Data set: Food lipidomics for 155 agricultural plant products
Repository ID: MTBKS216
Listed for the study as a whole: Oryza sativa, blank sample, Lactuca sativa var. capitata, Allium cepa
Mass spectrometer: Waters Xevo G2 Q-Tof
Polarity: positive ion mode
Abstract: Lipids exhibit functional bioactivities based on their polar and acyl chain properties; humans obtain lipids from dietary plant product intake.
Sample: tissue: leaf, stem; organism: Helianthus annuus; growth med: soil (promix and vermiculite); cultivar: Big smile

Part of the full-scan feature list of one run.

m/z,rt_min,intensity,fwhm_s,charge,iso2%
928.790,7.62,7.4e2,8,-,-
713.491,7.62,7.2e2,28,-,-
597.429,7.62,7.0e2,9,1,-
652.662,7.62,6.5e2,5,-,-
643.446,7.62,5.7e2,10,-,-
875.799,7.62,5.2e2,7,-,-
551.400,7.62,5.0e2,6,-,-
673.485,7.62,4.8e2,14,-,-
1544.183,7.62,3.3e2,9,-,-
188.959,7.64,1.3e3,10,-,-
522.529,7.64,1.0e3,10,-,-
539.555,7.64,1.0e3,10,-,-
654.635,7.64,9.5e2,10,-,-
575.509,7.64,7.9e2,10,-,-
756.554,7.64,7.2e2,11,1,-
654.608,7.64,7.1e2,10,-,-
873.632,7.64,5.8e2,17,-,-
656.644,7.64,5.3e2,7,-,-
891.065,7.64,3.8e2,10,-,-
873.691,7.66,1.6e3,9,1,-
149.025,7.66,1.0e3,12,-,-
575.499,7.66,8.0e2,27,-,-
889.669,7.66,6.9e2,6,-,-
764.633,7.66,6.9e2,12,1,-
699.513,7.66,5.8e2,4,-,-
889.542,7.66,4.5e2,9,-,-
899.713,7.68,1.6e3,8,-,-
984.824,7.68,9.5e2,7,1,-
894.538,7.68,8.1e2,16,-,-
943.821,7.68,7.8e2,6,-,-
1010.858,7.68,7.2e2,10,-,-
710.479,7.68,5.5e2,10,-,-
537.369,7.68,5.4e2,9,-,-
747.592,7.68,4.3e2,9,-,-
1134.914,7.70,1.2e3,7,-,-
965.806,7.70,8.3e2,7,-,-
1011.844,7.70,6.7e2,7,-,-
782.573,7.73,6.6e2,26,-,-
1010.816,7.73,5.0e2,9,-,-
895.583,7.73,4.9e2,7,-,-
1135.897,7.73,4.7e2,7,-,-
279.163,7.73,3.7e2,7,-,-
784.578,7.73,3.5e2,11,-,-
1122.911,7.75,6.2e2,5,-,-
241.202,7.75,3.4e2,8,-,-
932.817,7.76,4.5e2,9,-,-
872.552,7.78,7.2e2,5,1,-
757.567,7.78,3.3e2,6,-,-
880.714,7.79,1.1e3,4,-,-
670.668,7.79,8.5e2,10,-,-
893.533,7.80,9.5e2,5,-,-
710.469,7.80,7.7e2,7,-,-
673.472,7.80,5.4e2,7,-,-
689.488,7.80,4.4e2,18,-,-
111.097,7.80,3.9e2,7,-,-
787.586,7.82,1.2e3,8,-,-
712.480,7.82,1.2e3,5,-,-
872.589,7.82,9.1e2,13,-,-
930.832,7.82,7.9e2,12,-,-
891.564,7.82,4.5e2,7,-,-
259.243,7.82,3.4e2,10,-,-
882.743,7.84,1.4e3,8,-,-
151.074,7.84,1.1e3,7,-,-
883.758,7.84,7.2e2,9,-,-
895.551,7.84,3.9e2,11,-,-
860.538,7.84,3.7e2,8,-,-
890.054,7.84,3.6e2,10,2,-
780.663,7.87,1.2e3,7,-,-
893.554,7.87,6.8e2,13,-,-
1036.903,7.87,3.4e2,14,-,-
177.167,7.87,3.4e2,9,-,-
782.590,7.89,6.3e2,8,-,-
908.526,7.89,4.8e2,9,-,-
987.851,7.91,1.4e3,7,-,-
1037.869,7.91,5.8e2,12,-,-
279.161,7.91,3.3e2,9,-,-
1000.853,7.93,1.6e3,6,-,-
891.685,7.93,1.4e3,6,-,-
697.467,7.93,8.2e2,12,-,-
885.752,7.93,5.2e2,13,-,-
886.784,7.96,5.8e2,14,-,-
692.518,7.96,4.2e2,12,-,-
928.789,7.96,4.1e2,6,-,-
1000.817,7.96,4.0e2,8,-,-
241.204,7.96,3.2e2,8,-,-
946.825,7.97,1.5e3,6,-,-
190.956,7.97,9.7e2,5,-,-
715.513,7.97,9.1e2,14,-,-
949.792,7.97,5.9e2,8,-,-
926.791,7.97,5.2e2,9,-,-
968.828,7.97,5.2e2,5,-,-
692.507,7.97,4.7e2,8,-,-
952.806,7.97,4.1e2,9,-,-
901.724,7.99,1.2e3,8,-,-
1036.868,7.99,1.0e3,11,-,-
1012.851,7.99,9.7e2,4,-,-
967.812,7.99,9.4e2,5,-,-
910.775,7.99,8.0e2,6,-,-
902.709,7.99,7.2e2,8,-,-
795.722,7.99,6.7e2,10,-,-
409.372,7.99,4.8e2,10,-,-
338.337,7.99,4.6e2,6,-,-
873.585,7.99,4.2e2,10,-,-
696.457,7.99,4.0e2,12,-,-
953.825,7.99,3.4e2,8,-,-
1027.873,7.99,3.3e2,5,-,-
925.810,8.00,9.1e2,8,-,-
688.479,8.00,5.9e2,8,-,-
710.489,8.00,5.2e2,8,-,-
832.714,8.02,5.8e2,7,-,-
895.530,8.02,5.6e2,5,-,-
984.839,8.02,4.4e2,8,-,-
917.693,8.02,4.3e2,7,-,-
950.781,8.02,3.7e2,4,-,-
782.716,8.03,1.1e3,7,-,-
170.134,8.03,7.0e2,5,-,-
780.544,8.04,1.1e3,11,-,-
670.661,8.04,5.0e2,5,-,-
872.557,8.04,4.9e2,7,-,-
887.573,8.04,4.0e2,5,-,-
925.766,8.04,3.6e2,7,-,-
945.849,8.05,3.9e2,4,-,-
170.130,8.06,1.1e3,26,-,-
391.287,8.06,1.0e3,6,-,-
635.639,8.06,5.6e2,3,-,-
549.567,8.06,5.4e2,5,-,-
700.659,8.06,4.3e2,3,-,-
957.829,8.06,3.5e2,6,-,-
902.760,8.06,3.5e2,10,-,-
695.454,8.07,7.4e2,5,-,-
964.830,8.08,8.4e2,4,-,-
780.663,8.08,7.0e2,5,-,-
691.527,8.08,6.2e2,5,-,-
188.958,8.09,7.3e2,8,-,-
712.507,8.10,6.7e2,4,-,-
911.802,8.10,3.4e2,4,-,-
1463.983,8.10,3.2e2,8,-,-
691.513,8.11,1.0e3,2,-,-
872.572,8.11,8.9e2,3,-,-
758.575,8.11,7.9e2,4,-,-
1240.969,8.11,6.4e2,2,-,-
963.810,8.11,5.2e2,5,-,-
766.640,8.11,5.1e2,4,-,-
1036.861,8.11,4.9e2,3,-,-
1468.025,8.11,3.8e2,4,-,-
1070.344,8.11,3.7e2,4,-,-
171.144,8.11,3.6e2,2,-,-
1026.877,8.11,3.2e2,4,-,-
783.726,8.11,8.1e2,4,-,-
781.560,8.11,6.1e2,1,-,-
111.094,8.11,5.2e2,7,-,-
1464.966,8.11,5.0e2,4,-,-
676.693,8.11,3.7e2,3,-,-
756.558,8.12,7.8e2,5,1,-
429.373,8.12,7.2e2,4,-,-
754.737,8.12,6.6e2,3,-,-
887.761,8.12,5.4e2,3,-,-
689.491,8.12,4.6e2,4,-,-
391.285,8.12,1.4e3,22,-,-
715.514,8.12,8.3e2,2,-,-
410.384,8.12,7.5e2,1,-,-
1150.949,8.12,6.4e2,6,-,-
795.722,8.12,5.7e2,4,-,-
963.798,8.12,5.5e2,2,-,-
780.556,8.12,5.4e2,2,-,-
169.133,8.12,5.0e2,3,-,-
870.752,8.12,4.9e2,3,-,-
538.429,8.12,3.5e2,3,-,-
772.508,8.12,3.4e2,4,-,-
773.525,8.13,9.1e2,6,-,-
697.477,8.13,4.9e2,2,-,-
710.476,8.13,4.6e2,5,-,-
566.595,8.13,4.5e2,6,-,-
759.579,8.13,4.3e2,5,-,-
118.088,8.13,4.1e2,6,-,-
177.166,8.13,3.4e2,3,-,-
893.543,8.13,1.1e3,9,-,-
820.745,8.13,7.4e2,4,-,-
149.929,8.13,7.2e2,3,-,-
713.507,8.13,5.9e2,9,-,-
1022.858,8.13,4.8e2,2,-,-
912.805,8.13,4.6e2,1,-,-
151.121,8.13,4.2e2,3,-,-
873.588,8.13,3.5e2,2,-,-
771.521,8.14,1.2e3,6,-,-
925.798,8.14,9.9e2,7,1,-
758.564,8.14,8.2e2,7,-,-
695.466,8.14,7.3e2,3,-,-
549.560,8.14,6.7e2,3,-,-
535.428,8.14,5.9e2,5,-,-
566.583,8.14,5.8e2,4,-,-
694.706,8.14,4.6e2,3,-,-
675.707,8.14,4.6e2,4,-,-
665.618,8.14,4.5e2,5,1,-
889.546,8.14,4.4e2,3,1,-
797.744,8.14,3.5e2,6,-,-
910.785,8.14,9.3e2,4,-,-
1022.877,8.14,8.6e2,3,-,-
794.721,8.14,8.2e2,3,-,-
1023.903,8.14,7.3e2,5,-,-
692.520,8.14,5.5e2,3,-,-
576.512,8.14,4.0e2,6,-,-
759.556,8.14,3.8e2,16,-,-
724.683,8.14,3.3e2,8,-,-
795.707,8.14,3.2e2,4,-,-
190.956,8.15,6.3e2,7,-,-
912.782,8.15,3.6e2,2,-,-
681.704,8.16,6.1e2,4,-,-
890.049,8.16,5.3e2,9,2,-
962.847,8.16,4.8e2,6,-,-
1024.883,8.16,4.7e2,5,-,-
673.476,8.16,4.2e2,11,-,-
893.049,8.16,4.0e2,6,-,-
958.844,8.18,1.0e3,5,-,-
851.719,8.18,1.0e3,5,-,-
715.513,8.18,9.9e2,9,-,-
713.498,8.18,8.8e2,6,-,-
867.685,8.18,5.3e2,4,-,-
188.962,8.19,9.3e2,4,-,-
851.707,8.19,9.2e2,8,1,-
902.816,8.19,7.3e2,6,-,-
538.448,8.19,6.9e2,5,-,-
716.506,8.19,4.9e2,6,-,-
948.801,8.19,4.4e2,5,-,-
886.772,8.21,1.1e3,8,-,-
1002.865,8.21,1.1e3,6,1,-
873.658,8.21,1.0e3,6,-,-
958.862,8.21,9.3e2,6,-,-
961.826,8.21,8.5e2,4,-,-
895.540,8.21,7.5e2,9,-,-
944.827,8.21,7.2e2,7,-,-
892.536,8.21,6.3e2,8,-,-
1542.159,8.21,5.8e2,6,-,-
410.385,8.21,4.6e2,6,-,-
942.810,8.23,1.5e3,9,-,-
1003.890,8.23,6.0e2,6,-,-
960.833,8.23,5.8e2,9,-,-
873.606,8.23,4.7e2,6,1,-
893.695,8.24,1.0e3,6,-,-
872.566,8.24,9.1e2,13,1,-
962.647,8.24,6.8e2,3,1,-
822.756,8.24,3.3e2,7,-,-
834.757,8.25,1.4e3,7,1,19
876.740,8.25,3.3e2,6,-,-
710.465,8.27,5.6e2,9,-,-
125.109,8.27,3.5e2,15,-,-
170.131,8.28,9.0e2,11,-,-
190.959,8.28,6.7e2,17,-,-
756.544,8.28,4.1e2,11,-,-
796.740,8.30,1.6e3,7,1,10
992.854,8.30,1.6e3,5,1,-
1164.962,8.30,5.9e2,3,-,-
241.205,8.30,5.2e2,5,-,-
139.121,8.30,4.3e2,4,-,-
903.750,8.31,7.8e2,5,-,-
722.695,8.31,7.2e2,5,-,-
723.671,8.31,5.7e2,4,-,-
713.654,8.31,5.2e2,3,-,-
1034.869,8.31,3.3e2,3,-,-
149.020,8.32,4.7e2,9,-,-
1014.882,8.33,1.2e3,8,-,-
1028.881,8.33,5.2e2,7,-,-
780.544,8.33,4.5e2,8,-,-
941.839,8.34,1.0e3,7,-,-
968.830,8.34,6.3e2,5,1,-
902.810,8.34,4.6e2,4,-,-
925.777,8.35,1.3e3,5,-,-
716.526,8.35,6.0e2,7,-,-
691.513,8.36,9.2e2,10,-,-
672.631,8.36,8.1e2,8,1,-
904.767,8.36,6.0e2,4,-,-
697.477,8.36,5.1e2,5,-,-
409.397,8.36,4.8e2,3,-,-
1015.876,8.36,3.9e2,8,-,-
537.450,8.37,1.2e3,7,-,-
928.827,8.37,5.1e2,10,-,-
920.721,8.37,3.4e2,5,-,-
170.130,8.38,8.8e2,9,-,-
904.737,8.38,6.7e2,6,-,-
992.813,8.38,5.2e2,2,-,-
824.780,8.38,3.4e2,4,-,-
903.718,8.39,5.6e2,2,-,-
1084.736,8.39,3.6e2,9,-,-
1066.901,8.39,3.5e2,4,-,-
190.955,8.39,5.1e2,6,-,-
1064.915,8.39,4.7e2,3,-,-
692.510,8.39,4.0e2,5,-,-
863.787,8.40,4.1e2,5,-,-
171.149,8.40,3.3e2,16,-,-
860.769,8.41,1.2e3,5,1,-
1035.898,8.41,1.0e3,7,-,-
1022.882,8.41,6.3e2,3,-,-
913.804,8.41,5.1e2,7,-,-
695.455,8.41,9.6e2,4,-,-
977.834,8.41,8.6e2,5,-,-
188.962,8.41,7.8e2,6,-,-
149.021,8.41,5.6e2,4,-,-
1083.735,8.41,4.8e2,4,-,-
280.168,8.41,3.8e2,2,-,-
928.812,8.41,3.5e2,4,-,-
1036.900,8.42,1.6e3,3,-,-
872.579,8.42,1.2e3,5,-,-
887.786,8.42,1.2e3,5,-,-
1037.887,8.42,9.5e2,2,-,-
864.795,8.42,8.0e2,2,-,-
575.500,8.42,6.6e2,3,-,-
894.542,8.42,6.5e2,3,1,-
1085.759,8.42,5.4e2,2,-,-
863.771,8.42,5.2e2,5,-,-
188.954,8.42,4.9e2,4,-,-
973.871,8.42,3.5e2,4,-,-
1035.886,8.42,1.2e3,6,-,-
750.629,8.42,1.1e3,4,-,-
996.836,8.42,7.5e2,3,-,-
893.549,8.42,7.0e2,6,-,-
758.555,8.42,6.1e2,5,-,-
1110.944,8.42,4.3e2,2,-,-
965.836,8.42,4.0e2,1,-,-
714.511,8.43,1.4e3,19,-,-
972.853,8.43,9.0e2,5,1,26
978.845,8.43,6.2e2,4,-,-
976.833,8.43,5.8e2,6,-,-
810.751,8.44,1.3e3,4,1,-
169.135,8.44,7.2e2,5,-,-
199.172,8.44,4.2e2,5,-,-
695.474,8.44,3.7e2,4,-,-
689.485,8.44,3.7e2,6,-,-
712.493,8.44,1.2e3,7,-,-
710.481,8.44,3.4e2,11,-,-
904.804,8.45,5.8e2,8,-,-
907.523,8.45,3.5e2,5,-,-
834.740,8.45,3.3e2,4,-,-
918.817,8.46,1.2e3,9,-,-
810.764,8.46,1.1e3,11,-,-
854.728,8.46,1.0e3,5,-,-
836.779,8.46,6.3e2,3,1,-
964.860,8.48,1.2e3,6,-,-
869.703,8.48,8.7e2,6,-,-
978.869,8.48,7.4e2,5,1,-
862.789,8.48,6.1e2,7,-,-
713.489,8.48,4.5e2,12,-,-
823.754,8.48,4.2e2,2,-,-
392.298,8.49,5.0e2,5,-,-
919.821,8.50,5.7e2,8,-,-
780.556,8.50,5.2e2,11,-,-
967.821,8.50,4.2e2,8,-,-
951.813,8.50,3.8e2,9,-,-
207.157,8.50,3.2e2,16,-,-
665.669,8.51,5.4e2,5,-,-
147.936,8.53,9.0e2,9,-,-
716.507,8.53,7.2e2,6,-,-
990.875,8.53,6.2e2,8,1,-
930.795,8.53,4.0e2,6,-,-
545.521,8.53,3.6e2,5,-,-
917.833,8.54,1.2e3,7,-,-
713.481,8.54,6.0e2,9,-,-
728.675,8.54,5.3e2,9,-,-
888.799,8.54,5.3e2,6,-,-
945.844,8.54,4.2e2,5,-,-
687.638,8.55,1.5e3,9,-,-
931.840,8.55,3.3e2,4,-,-
149.934,8.56,8.8e2,6,-,-
727.680,8.56,6.5e2,4,-,-
870.688,8.56,4.8e2,9,-,-
669.621,8.56,4.4e2,6,-,-
990.849,8.56,3.8e2,5,-,-
831.700,8.57,5.3e2,6,1,-
758.570,8.58,7.7e2,6,-,-
695.466,8.58,5.3e2,4,-,-
912.797,8.58,4.6e2,7,-,-
139.125,8.58,3.7e2,11,-,-
836.771,8.59,1.2e3,7,1,-
894.532,8.59,6.7e2,12,-,-
691.493,8.59,5.1e2,9,-,-
758.583,8.59,4.2e2,12,-,-
128.105,8.59,3.2e2,3,-,-
129.104,8.60,4.2e2,8,-,-
713.656,8.60,3.3e2,4,-,-
877.790,8.61,8.3e2,4,-,-
944.835,8.61,7.5e2,6,-,-
892.518,8.61,4.3e2,4,-,-
832.724,8.61,3.6e2,4,-,-
906.761,8.61,3.5e2,5,-,-
994.859,8.62,1.3e3,7,1,-
190.963,8.62,5.2e2,7,-,-
392.290,8.62,3.7e2,6,-,-
170.131,8.62,1.0e3,9,-,-
943.844,8.62,8.7e2,6,-,-
1040.901,8.62,4.6e2,4,-,-
1037.890,8.62,4.2e2,3,-,-
575.517,8.62,4.0e2,4,-,-
879.728,8.62,3.9e2,2,-,-
147.932,8.63,1.4e3,2,-,-
149.931,8.63,9.2e2,4,-,-
708.724,8.63,6.7e2,10,-,-
1016.890,8.63,5.2e2,6,1,-
1030.901,8.63,4.2e2,2,-,-
778.534,8.63,4.0e2,10,-,-
697.465,8.65,5.3e2,5,-,-
710.679,8.66,6.2e2,6,-,-
